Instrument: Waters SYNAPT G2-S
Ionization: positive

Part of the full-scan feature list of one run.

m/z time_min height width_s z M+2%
352.212 5.28 7.2e2 7 - -
779.141 5.30 1.1e3 21 - -
612.174 5.38 6.5e2 25 - -
779.146 5.44 7.9e2 8 - -
687.196 5.48 8.0e2 8 - -
430.158 5.53 6.9e2 8 - -
836.236 5.56 6.3e2 7 - -
133.022 5.63 6.8e2 27 - -
779.140 5.68 9.0e2 9 - -
799.236 5.73 1.2e3 21 - -
258.275 5.75 6.9e2 26 - -
800.242 5.80 6.7e2 7 - -
261.073 5.82 6.6e2 10 - -
762.205 5.83 1.1e3 7 - -
295.125 5.95 6.5e2 31 - -
487.499 6.00 1.5e3 98 - -
194.114 6.00 7.9e2 57 - -
688.189 6.02 8.1e2 47 - -
332.185 6.03 6.0e2 12 - -
326.373 6.05 1.1e3 33 - -
687.183 6.12 1.3e3 10 - -
269.299 6.12 6.8e2 51 - -
402.402 6.19 7.8e2 12 - -
836.224 6.25 1.1e3 72 - -
800.239 6.25 6.3e2 9 - -
414.163 6.28 7.5e2 16 - -
393.243 6.28 6.7e2 63 - -
612.172 6.30 8.9e2 4 - -
392.240 6.39 2.0e3 154 - -
611.179 6.44 8.9e2 5 - -
326.373 6.50 9.3e2 30 - -
295.124 6.50 9.2e2 5 - -
800.235 6.50 6.8e2 14 - -
346.066 6.50 6.3e2 79 - -
762.206 6.52 1.3e3 36 - -
551.625 6.60 7.3e2 8 - -
516.532 6.60 6.5e2 37 - -
324.179 6.64 7.4e2 39 - -
212.234 6.69 6.0e2 51 - -
348.320 6.71 9.9e2 86 - -
376.095 6.71 8.2e2 33 - -
762.211 6.75 8.5e2 7 - -
377.091 6.79 6.2e2 38 - -
332.108 6.84 6.8e2 27 - -
439.165 6.94 7.8e2 45 - -
762.206 6.96 1.3e3 86 1 -
473.129 7.06 6.9e2 11 - -
762.216 7.11 6.3e2 11 - -
446.128 7.14 1.2e3 48 - -
266.115 7.16 1.0e3 56 - -
473.127 7.18 7.4e2 60 - -
836.226 7.19 1.0e3 147 - -
305.040 7.26 1.1e3 20 - -
360.121 7.26 9.6e2 14 - -
278.097 7.26 8.3e2 32 - -
352.121 7.26 6.1e2 12 - -
836.234 7.51 7.5e2 13 - -
224.090 7.64 8.7e2 58 - -
688.189 7.66 8.9e2 41 - -
612.173 7.75 8.9e2 48 - -
282.088 7.76 8.1e2 13 - -
341.013 7.78 6.3e2 14 - -
439.166 7.84 6.5e2 56 - -
515.530 7.88 1.9e3 167 - -
512.408 7.88 7.2e2 15 - -
506.270 7.91 7.2e2 13 - -
377.090 8.00 8.0e2 31 - -
401.129 8.05 6.8e2 6 - -
282.089 8.15 8.6e2 20 - -
324.179 8.16 8.4e2 42 - -
316.080 8.16 7.1e2 50 - -
224.090 8.18 1.2e3 29 - -
304.058 8.18 1.2e3 15 - -
501.190 8.18 6.1e2 35 - -
209.151 8.22 6.0e2 20 - -
281.086 8.25 4.2e3 237 - -
261.073 8.27 7.0e2 18 - -
762.213 8.28 9.3e2 13 - -
224.087 8.28 6.6e2 5 - -
517.164 8.32 6.3e2 30 - -
318.073 8.32 6.0e2 12 - -
310.163 8.34 1.3e3 225 1 -
132.100 8.34 7.2e2 18 - -
332.110 8.34 6.5e2 28 - -
286.068 8.36 7.3e2 27 - -
761.209 8.45 2.3e3 188 - -
290.072 8.80 8.3e2 18 - -
439.166 8.80 6.2e2 39 - -
275.101 8.87 2.4e3 453 - -
512.407 8.92 6.7e2 16 - -
194.076 8.97 1.3e3 86 - -
261.074 8.97 6.7e2 17 - -
316.077 8.97 6.0e2 15 - -
612.169 8.99 7.7e2 12 - -
324.143 8.99 7.4e2 11 - -
431.157 8.99 6.4e2 8 - -
355.065 8.99 6.4e2 18 - -
835.230 9.00 1.7e3 27 - -
687.191 9.02 1.6e3 79 - -
303.061 9.02 6.6e2 51 - -
